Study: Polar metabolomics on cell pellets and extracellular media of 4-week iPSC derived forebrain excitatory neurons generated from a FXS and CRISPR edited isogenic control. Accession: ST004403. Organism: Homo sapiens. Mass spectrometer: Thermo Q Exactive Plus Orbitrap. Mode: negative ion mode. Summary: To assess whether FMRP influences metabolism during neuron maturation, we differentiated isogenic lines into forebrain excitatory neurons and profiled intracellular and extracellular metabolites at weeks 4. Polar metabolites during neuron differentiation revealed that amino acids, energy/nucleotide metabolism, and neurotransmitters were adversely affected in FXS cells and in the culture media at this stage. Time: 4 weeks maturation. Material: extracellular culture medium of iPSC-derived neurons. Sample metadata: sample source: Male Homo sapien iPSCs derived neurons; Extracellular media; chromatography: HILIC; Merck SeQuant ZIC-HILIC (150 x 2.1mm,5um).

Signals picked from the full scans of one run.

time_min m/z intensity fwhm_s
15.53 140.045 5.6e5 10
15.53 111.055 5.6e5 16
15.53 108.055 5.5e5 7
15.53 174.066 5.4e5 10
15.53 151.050 5.4e5 12
15.53 184.062 5.3e5 9
15.53 203.057 5.3e5 9
15.53 205.073 5.3e5 12
15.53 193.072 5.1e5 13
15.53 176.046 5.0e5 7
15.53 183.067 5.0e5 7
15.53 89.013 4.8e5 9
15.53 204.088 4.8e5 13
15.53 158.035 4.8e5 7
15.53 210.078 4.7e5 7
15.53 200.057 4.6e5 7
15.53 159.030 4.6e5 7
15.53 134.071 4.5e5 10
15.53 185.083 4.4e5 7
15.53 114.018 4.3e5 16
15.53 199.062 4.3e5 12
15.53 160.062 4.3e5 7
15.53 110.024 4.2e5 16
15.53 162.030 4.2e5 7
15.53 135.019 4.1e5 10
15.53 200.094 4.1e5 12
15.53 213.089 4.0e5 7
15.53 196.062 4.0e5 9
15.53 96.055 3.9e5 13
15.53 135.067 3.9e5 6
15.53 212.094 3.9e5 10
15.53 177.041 3.8e5 12
15.53 156.056 3.7e5 7
15.53 176.057 3.7e5 7
15.53 161.082 3.7e5 10
15.53 165.077 3.6e5 10
15.53 151.061 3.6e5 13
15.53 211.073 3.6e5 7
15.53 217.073 3.5e5 9
15.53 191.093 3.5e5 10
15.53 203.093 3.5e5 13
15.53 119.060 3.4e5 10
15.53 76.003 3.3e5 16
15.53 189.041 3.3e5 9
15.53 142.040 3.3e5 9
15.53 143.035 3.3e5 9
15.53 137.046 3.3e5 9
15.53 162.078 3.3e5 12
15.53 185.046 3.3e5 7
15.53 155.035 3.3e5 7
15.53 127.050 3.2e5 16
15.53 190.062 3.2e5 12
15.53 172.051 3.2e5 13
15.53 199.073 3.1e5 12
15.53 164.082 3.1e5 12
15.53 169.051 3.1e5 13
15.53 98.035 2.9e5 13
15.53 115.029 2.9e5 9
15.53 123.030 2.9e5 7
15.53 158.071 2.9e5 10
15.53 165.041 2.8e5 9
15.53 207.088 2.8e5 12
15.53 182.047 2.7e5 7
15.53 104.024 2.7e5 16
15.53 176.082 2.6e5 12
15.53 213.078 2.6e5 13
15.53 126.030 2.6e5 12
15.53 97.003 2.6e5 12
15.53 153.030 2.5e5 12
15.53 84.019 2.5e5 9
15.53 180.077 2.5e5 13
15.53 141.030 2.5e5 12
15.53 115.014 2.5e5 14
15.53 182.056 2.5e5 7
15.53 212.057 2.5e5 9
15.53 117.045 2.5e5 10
15.53 144.019 2.4e5 7
15.53 100.003 2.4e5 17
15.53 192.077 2.4e5 13
15.53 219.088 2.4e5 13
15.53 188.094 2.4e5 7
15.53 215.093 2.4e5 9
15.53 155.045 2.2e5 12
15.53 79.029 2.2e5 13
15.53 119.035 2.2e5 7
15.53 215.068 2.1e5 10
15.53 94.040 2.1e5 7
15.53 267.100 2.1e5 6
15.53 146.046 2.1e5 7
15.53 180.041 2.1e5 13
15.53 174.041 2.1e5 13
15.53 76.987 2.0e5 14
15.53 186.067 2.0e5 9
15.53 206.068 1.9e5 9
15.53 178.073 1.9e5 7
15.53 174.030 1.8e5 9
15.53 259.095 1.8e5 6
15.53 215.057 1.8e5 12
15.53 201.089 1.8e5 7
15.53 167.057 1.8e5 17
15.53 194.056 1.7e5 12
15.53 197.083 1.7e5 10
15.53 217.084 1.7e5 12
15.53 116.034 1.6e5 70
15.53 164.057 1.6e5 7
15.53 186.041 1.6e5 13
15.53 188.046 1.6e5 7
15.53 139.014 1.6e5 9
15.53 149.082 1.6e5 10
15.53 156.041 1.6e5 16
15.53 141.066 1.6e5 17
15.53 127.014 1.6e5 9
15.53 141.020 1.5e5 6
15.53 126.019 1.5e5 16
15.53 192.041 1.5e5 12
15.53 167.045 1.5e5 16
15.53 197.057 1.5e5 7
15.53 153.066 1.5e5 17
15.53 249.089 1.4e5 4
15.53 72.992 1.4e5 14
15.53 188.082 1.4e5 9
15.53 129.029 1.3e5 16
15.53 281.116 1.3e5 6
15.53 168.077 1.3e5 7
15.53 181.051 1.3e5 9
15.53 179.093 1.3e5 7
15.53 96.044 1.2e5 14
15.53 192.088 1.2e5 9
15.53 129.045 1.1e5 10
15.53 264.101 1.1e5 6
15.53 195.067 1.1e5 6
15.53 166.025 1.1e5 6
15.53 85.039 1.1e5 17
15.53 198.042 1.0e5 6
15.53 151.025 1.0e5 6
15.53 165.030 1.0e5 7
15.53 196.072 1.0e5 12
15.53 140.034 1.0e5 14
15.53 73.016 9.8e4 19
15.53 103.029 9.8e4 12
15.53 143.045 9.3e4 12
15.53 274.095 9.1e4 6
15.53 265.085 8.8e4 6
15.53 284.127 8.5e4 4
15.54 225.089 4.1e5 6
15.54 243.100 3.3e5 6
15.54 255.100 3.2e5 6
15.54 229.084 3.2e5 6
15.54 241.084 3.0e5 6
15.54 240.089 2.9e5 6
15.54 237.089 2.6e5 6
15.54 230.105 2.6e5 7
15.54 242.105 2.3e5 6
15.54 231.089 2.2e5 6
15.54 271.095 1.6e5 6
15.54 273.111 1.5e5 6
15.54 282.111 1.4e5 6
15.54 242.068 1.4e5 6
15.54 268.096 1.3e5 6
15.54 257.079 1.3e5 6
15.54 280.096 1.2e5 6
15.54 294.111 1.2e5 6
15.54 235.083 1.1e5 6
15.54 283.095 1.1e5 6
15.54 238.085 1.0e5 6
15.54 238.073 1.0e5 9
15.54 269.080 9.9e4 6
15.54 270.100 9.6e4 6
15.54 224.058 9.1e4 6
15.54 266.116 8.8e4 6
15.54 252.089 8.8e4 6
15.56 228.089 6.1e5 6
15.56 113.034 5.2e5 17
15.56 149.035 4.5e5 10
15.56 218.068 3.8e5 7
15.56 118.004 3.6e5 7
15.56 174.078 3.5e5 12
15.56 226.073 3.4e5 6
15.56 112.050 2.8e5 110
15.56 170.046 2.7e5 7
15.56 244.084 2.7e5 6
15.56 239.105 2.7e5 6
15.56 168.041 2.5e5 10
15.56 246.100 2.5e5 6
15.56 223.074 2.3e5 6
15.56 218.104 2.2e5 9
15.56 220.084 2.1e5 6
15.56 234.100 2.0e5 6
15.56 258.100 1.9e5 6
15.56 112.003 1.8e5 7
15.56 252.100 1.8e5 6
15.56 269.116 1.7e5 6
15.56 204.052 1.7e5 7
15.56 221.068 1.7e5 6
15.56 181.072 1.6e5 16
15.56 206.057 1.6e5 9
15.56 251.105 1.5e5 6
15.56 106.044 1.5e5 6
15.56 204.077 1.5e5 7
15.56 254.105 1.4e5 6
